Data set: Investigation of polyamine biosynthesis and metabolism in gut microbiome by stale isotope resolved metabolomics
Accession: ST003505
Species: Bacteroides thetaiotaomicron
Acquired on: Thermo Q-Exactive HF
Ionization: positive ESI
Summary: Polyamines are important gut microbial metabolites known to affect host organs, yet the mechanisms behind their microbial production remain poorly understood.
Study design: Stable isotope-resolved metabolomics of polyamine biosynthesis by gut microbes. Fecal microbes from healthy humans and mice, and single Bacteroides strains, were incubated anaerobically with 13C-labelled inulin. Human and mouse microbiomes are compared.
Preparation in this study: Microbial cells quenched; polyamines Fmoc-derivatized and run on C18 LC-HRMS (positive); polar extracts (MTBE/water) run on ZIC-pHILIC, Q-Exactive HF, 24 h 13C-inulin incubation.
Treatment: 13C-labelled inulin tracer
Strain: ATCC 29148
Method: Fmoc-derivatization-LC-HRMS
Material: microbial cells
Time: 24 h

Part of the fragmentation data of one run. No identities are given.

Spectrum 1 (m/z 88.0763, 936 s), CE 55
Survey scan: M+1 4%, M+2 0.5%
Mass = 88.076; 70.066
Rel. Int. = 100.00; 3.91

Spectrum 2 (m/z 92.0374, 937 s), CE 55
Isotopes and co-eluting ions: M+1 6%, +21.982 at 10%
Mass = 52.019; 89.003; 65.039; 65.965
Rel. Int. = 100.00; 42.85; 14.17; 12.83

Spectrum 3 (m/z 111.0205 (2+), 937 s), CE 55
Mass = 70.066; 88.005; 115.965; 97.010; 68.050; 69.046; 99.513; 133.975; 83.061; 50.538; 211.948; 94.066; 146.984; 56.781; 61.081; 82.094; 56.764; 212.000; 88.789; 66.162; 216.064; 61.118; 56.800; 65.866; 101.289; 210.423; 66.006; 100.015
Rel. Int. = 100.00; 40.53; 33.55; 32.06; 28.44; 22.12; 16.26; 14.88; 13.86; 13.68; 13.44; 13.11; 12.99; 12.81; 12.54; 12.19; 11.59; 11.53; 11.40; 11.38; 10.90; 10.88; 10.84; 10.83; 10.59; 10.49; 10.34; 10.30

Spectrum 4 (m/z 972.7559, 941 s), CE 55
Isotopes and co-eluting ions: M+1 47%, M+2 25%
Mass = 327.078; 383.141; 439.204; 251.047; 495.266; 328.082; 233.036; 440.207; 384.144; 147.117
Rel. Int. = 100.00; 50.39; 38.65; 16.27; 12.37; 7.29; 4.75; 3.67; 3.62; 3.55

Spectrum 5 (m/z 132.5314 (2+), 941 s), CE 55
Mass = 211.944; 220.410; 54.644; 61.024; 77.664; 236.469; 65.955; 58.783; 117.057; 58.678; 95.449; 65.780; 61.029; 58.876
Rel. Int. = 100.00; 90.40; 86.76; 86.20; 81.99; 80.53; 75.59; 74.58; 74.58; 74.41; 73.12; 72.84; 69.92; 68.69

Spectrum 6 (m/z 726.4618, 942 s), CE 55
Mass = 304.871; 119.086; 678.238; 242.033; 647.166; 614.501; 65.932; 84.870; 65.966; 250.036; 130.057; 79.113; 65.958
Rel. Int. = 100.00; 27.83; 20.89; 19.82; 19.35; 19.34; 18.86; 18.14; 17.77; 17.74; 17.04; 16.98; 16.09

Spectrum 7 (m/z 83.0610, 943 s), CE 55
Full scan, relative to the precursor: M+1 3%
Mass = 56.050; 83.061
Rel. Int. = 100.00; 63.04

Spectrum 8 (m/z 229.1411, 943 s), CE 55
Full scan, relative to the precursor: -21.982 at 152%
Mass = 95.086; 188.093; 134.071; 146.071; 161.082; 202.109; 202.078; 80.050; 78.094; 203.191; 74.098
Rel. Int. = 100.00; 97.78; 73.81; 66.59; 64.09; 63.18; 61.02; 60.28; 56.53; 54.52; 54.06

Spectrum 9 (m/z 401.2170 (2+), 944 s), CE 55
Mass = 191.143; 403.204; 289.099; 57.071; 147.117; 208.039; 248.071; 111.045; 459.266; 262.050; 271.109; 291.079; 230.060; 204.895; 304.872; 345.163; 404.208; 263.058; 246.092; 264.029; 342.015; 264.102; 328.037; 287.119; 112.048; 213.068; 91.055; 278.081
Rel. Int. = 100.00; 74.37; 69.58; 67.43; 66.80; 65.92; 47.56; 39.40; 29.66; 29.30; 27.08; 26.32; 24.56; 23.50; 23.13; 20.94; 17.64; 17.48; 17.36; 15.39; 13.34; 12.84; 12.42; 11.69; 11.57; 10.86; 10.70; 10.63

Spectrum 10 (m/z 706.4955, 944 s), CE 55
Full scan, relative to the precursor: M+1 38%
Mass = 327.078; 383.141; 439.204; 57.071; 251.047; 328.082; 495.266; 233.037; 147.117; 384.144; 202.169; 440.207; 91.055; 304.880
Rel. Int. = 100.00; 42.31; 24.30; 19.17; 14.79; 8.66; 6.74; 4.36; 4.25; 4.18; 4.05; 3.43; 2.72; 2.54

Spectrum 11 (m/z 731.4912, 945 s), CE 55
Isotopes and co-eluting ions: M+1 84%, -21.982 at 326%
Mass = 69.046; 163.112; 327.078; 70.066
Rel. Int. = 100.00; 3.91; 2.83; 2.62

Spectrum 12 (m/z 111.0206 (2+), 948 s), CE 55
Mass = 70.066; 115.964; 68.050; 97.010; 88.005; 69.045; 83.061; 208.227; 93.045; 99.513; 85.077; 94.066; 139.269; 89.003; 71.220; 88.115; 56.050; 95.061; 86.237; 104.337; 218.713; 74.314; 165.499; 58.658; 134.784; 88.064; 94.240; 210.315
Rel. Int. = 100.00; 38.68; 32.54; 29.61; 28.21; 21.76; 15.33; 15.17; 13.68; 11.18; 10.84; 9.66; 8.75; 8.72; 8.51; 8.45; 8.39; 8.28; 8.18; 8.13; 7.96; 7.96; 7.89; 7.71; 7.69; 7.60; 7.42; 7.40

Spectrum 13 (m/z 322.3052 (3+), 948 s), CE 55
Mass = 81.071; 206.996; 95.086; 69.071; 304.866; 97.102; 83.086; 80.626; 93.070; 67.055; 77.430; 351.568; 522.090; 306.840; 340.635; 139.186; 79.799; 139.133; 115.363; 68.303; 70.066; 107.086; 112.767; 71.202; 91.329; 244.154; 377.339; 281.695
Rel. Int. = 100.00; 97.12; 66.99; 56.05; 54.44; 49.61; 48.68; 45.95; 44.90; 44.78; 40.67; 40.67; 38.60; 38.45; 37.94; 37.38; 37.33; 36.50; 36.33; 36.16; 35.77; 35.47; 35.40; 34.89; 34.81; 34.77; 34.50; 34.42

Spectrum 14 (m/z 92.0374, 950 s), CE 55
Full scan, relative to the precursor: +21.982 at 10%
Mass = 52.019; 89.003; 59.931; 65.039; 66.035; 66.022; 80.882; 80.872
Rel. Int. = 100.00; 93.70; 41.77; 25.37; 15.38; 14.58; 13.57; 12.92

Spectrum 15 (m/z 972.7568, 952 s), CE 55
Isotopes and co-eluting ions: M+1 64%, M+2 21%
Mass = 327.078; 383.141; 439.203; 251.047; 495.266; 328.082; 384.144; 233.036; 440.207; 147.117; 91.055
Rel. Int. = 100.00; 50.98; 34.18; 15.25; 11.16; 7.50; 4.61; 3.66; 3.41; 3.40; 3.13

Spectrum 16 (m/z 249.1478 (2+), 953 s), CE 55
Mass = 161.096; 95.086; 206.034; 67.055; 304.877; 81.071; 65.838; 74.423; 71.216; 332.228; 75.521; 80.806; 178.400; 88.290; 58.618; 56.843; 463.840; 68.416; 65.820; 233.708; 133.064; 164.985; 167.339; 75.099; 92.451; 158.157; 69.071; 119.335
Rel. Int. = 100.00; 78.96; 74.51; 73.05; 68.51; 59.47; 30.44; 29.69; 29.54; 28.34; 28.08; 27.81; 27.81; 27.61; 27.56; 26.64; 26.34; 25.63; 25.51; 25.22; 25.12; 25.05; 24.61; 24.55; 24.52; 24.24; 23.94; 23.94

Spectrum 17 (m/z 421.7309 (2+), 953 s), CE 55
Mass = 147.117; 191.143; 248.071; 689.467; 382.126; 105.070; 208.039; 582.461; 80.074; 157.250; 83.070; 165.029; 141.268; 58.783; 542.613; 122.907; 272.462; 395.719; 71.887; 276.467; 129.696; 148.790; 137.288; 209.016; 219.173; 148.851; 107.173
Rel. Int. = 100.00; 52.10; 25.95; 23.58; 21.94; 21.92; 21.70; 21.00; 20.85; 20.48; 20.32; 19.91; 19.51; 19.48; 19.36; 19.08; 18.86; 18.86; 18.84; 18.69; 18.44; 18.08; 17.58; 17.46; 17.41; 17.26; 17.22

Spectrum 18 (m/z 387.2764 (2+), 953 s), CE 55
Mass = 304.864; 164.985; 57.071; 95.086; 166.985; 67.055; 71.086; 81.070; 189.006; 146.975; 174.990; 553.341; 68.506; 74.381; 65.890; 464.470; 230.335; 188.000; 201.359; 299.980; 80.853; 110.325; 171.804; 88.662; 68.424; 329.586; 331.145; 56.543
Rel. Int. = 100.00; 75.93; 72.36; 46.29; 44.97; 42.92; 37.62; 33.98; 26.86; 26.29; 25.49; 24.22; 24.15; 23.22; 22.92; 22.78; 22.61; 22.07; 21.77; 21.66; 21.37; 21.37; 21.15; 21.06; 20.89; 20.75; 20.70; 20.56

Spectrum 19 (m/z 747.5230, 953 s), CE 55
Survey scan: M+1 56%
Mass = 85.077; 327.079; 304.869; 68.050; 383.141; 83.061; 57.071; 305.047; 568.129; 86.080; 439.206; 328.083; 84.912; 656.623; 427.491; 504.613; 275.911; 178.077; 310.176; 376.346; 192.107
Rel. Int. = 100.00; 17.60; 15.71; 6.29; 5.37; 3.93; 3.25; 2.88; 2.84; 2.63; 2.48; 2.39; 2.33; 2.31; 2.28; 2.28; 2.26; 2.19; 2.10; 2.10; 2.01

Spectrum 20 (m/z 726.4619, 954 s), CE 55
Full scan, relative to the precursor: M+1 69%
Mass = 119.086; 61.016; 587.007; 491.275; 364.747; 304.866; 110.014; 144.118; 434.825; 61.013; 66.012; 65.953; 71.921; 168.943
Rel. Int. = 100.00; 71.29; 69.04; 62.89; 60.35; 59.62; 58.89; 58.30; 58.06; 57.28; 57.28; 55.22; 54.54; 53.47

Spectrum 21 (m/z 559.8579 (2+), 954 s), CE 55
Mass = 95.086; 81.071; 592.224; 552.195; 420.099; 179.086; 147.117; 109.102; 208.502; 79.055; 119.086; 93.071; 690.321; 368.371; 1025.028; 383.141; 327.079; 91.055; 880.547; 648.282; 84.461; 137.438; 101.086; 77.408; 446.855; 195.740; 135.676; 197.333
Rel. Int. = 100.00; 98.88; 84.91; 83.79; 70.90; 64.45; 55.62; 51.90; 49.54; 44.60; 43.19; 41.87; 39.28; 38.82; 36.35; 36.11; 35.47; 34.81; 34.20; 33.33; 32.67; 32.40; 31.71; 30.10; 28.88; 28.39; 28.32; 28.12

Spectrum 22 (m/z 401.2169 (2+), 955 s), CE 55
Mass = 304.872; 57.071; 191.143; 208.040; 147.117; 403.203; 289.099; 291.078; 248.071; 230.060; 271.110; 262.051; 271.086; 253.100; 71.200; 263.056; 65.747; 345.162; 68.404; 63.266; 264.103; 404.205; 419.073; 216.116; 95.650; 60.897; 525.681; 65.694
Rel. Int. = 100.00; 83.15; 81.49; 74.95; 68.75; 63.43; 56.35; 38.11; 33.74; 31.98; 25.56; 19.95; 18.82; 18.75; 18.57; 17.93; 17.00; 16.42; 16.31; 15.89; 15.78; 15.65; 15.58; 15.49; 15.05; 14.94; 14.83; 14.81

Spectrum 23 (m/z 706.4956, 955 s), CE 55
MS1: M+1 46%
Mass = 327.078; 383.141; 439.203; 57.071; 251.047; 328.082; 495.266; 147.117; 384.143; 233.037; 91.055; 440.207
Rel. Int. = 100.00; 44.65; 29.59; 23.35; 14.12; 8.64; 7.45; 5.11; 3.92; 3.69; 3.00; 2.84

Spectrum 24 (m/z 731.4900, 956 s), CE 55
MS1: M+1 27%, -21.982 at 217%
Mass = 69.046; 163.112; 327.078; 208.974; 179.085; 70.066
Rel. Int. = 100.00; 4.84; 3.89; 2.97; 2.37; 2.26

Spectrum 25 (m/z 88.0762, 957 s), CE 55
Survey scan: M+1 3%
Mass = 88.076; 70.066; 71.069
Rel. Int. = 100.00; 4.17; 0.57

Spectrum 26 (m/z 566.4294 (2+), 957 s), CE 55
Mass = 282.279; 310.311; 95.086; 166.985; 304.878; 81.071; 164.985; 208.996; 189.006; 174.990; 146.974; 109.102; 311.314; 433.247; 283.283; 85.102; 357.209; 150.990; 173.011; 83.086; 355.193; 431.247; 309.327; 203.021; 281.296; 145.016; 177.005; 375.220
Rel. Int. = 100.00; 85.25; 66.26; 59.33; 54.25; 42.36; 36.38; 33.20; 29.76; 25.34; 23.57; 19.20; 18.85; 18.74; 18.26; 18.20; 15.84; 15.21; 15.15; 14.65; 14.53; 14.36; 14.04; 13.90; 13.01; 12.56; 12.49; 12.34

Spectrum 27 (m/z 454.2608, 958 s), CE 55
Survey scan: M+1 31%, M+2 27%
Mass = 146.974; 304.871; 335.166; 70.959; 164.985; 90.948; 337.183; 88.969; 169.990; 355.193; 72.938; 151.021; 113.964; 357.210; 282.280; 179.086; 80.932; 220.940; 143.050; 184.163; 100.853; 106.915; 105.904
Rel. Int. = 100.00; 98.83; 54.00; 50.83; 41.82; 36.65; 32.67; 31.08; 29.71; 27.61; 24.90; 23.96; 21.11; 19.26; 18.49; 16.09; 16.03; 15.22; 15.10; 15.01; 14.98; 14.23; 12.83

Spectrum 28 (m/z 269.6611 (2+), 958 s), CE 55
Mass = 57.071; 190.001; 139.003; 166.985; 95.086; 158.983; 115.965; 67.055; 71.086; 111.008; 56.742; 69.071; 131.995; 55.457; 116.972; 60.945; 94.020; 103.659; 55.815; 84.549; 81.071; 157.975; 100.794; 95.115; 56.660; 108.174; 119.061; 105.774
Rel. Int. = 100.00; 95.02; 94.43; 91.16; 77.29; 73.14; 71.53; 65.28; 62.40; 47.61; 39.31; 37.50; 37.04; 36.77; 36.50; 36.38; 34.28; 34.25; 33.76; 33.01; 32.74; 32.57; 31.98; 31.96; 31.69; 31.52; 31.25; 30.81

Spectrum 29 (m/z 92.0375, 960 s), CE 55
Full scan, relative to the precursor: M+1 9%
Mass = 52.019; 89.003; 65.039; 59.931
Rel. Int. = 100.00; 69.82; 23.65; 21.07

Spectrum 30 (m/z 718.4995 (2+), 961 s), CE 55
Mass = 327.078; 383.141; 439.204; 552.194; 420.100; 495.266; 592.225; 191.143; 147.117; 648.287; 593.226; 251.047; 553.196; 594.224; 440.207; 328.082; 179.086; 422.095; 554.191; 207.104; 384.145; 135.081; 460.129; 189.006; 649.291; 608.258; 166.985; 633.256
Rel. Int. = 100.00; 63.57; 46.48; 45.26; 33.91; 32.67; 30.71; 24.48; 18.02; 17.93; 17.80; 16.67; 15.77; 14.37; 14.12; 13.45; 11.27; 11.22; 10.94; 10.88; 10.42; 10.16; 10.10; 9.44; 9.41; 9.33; 9.20; 8.76
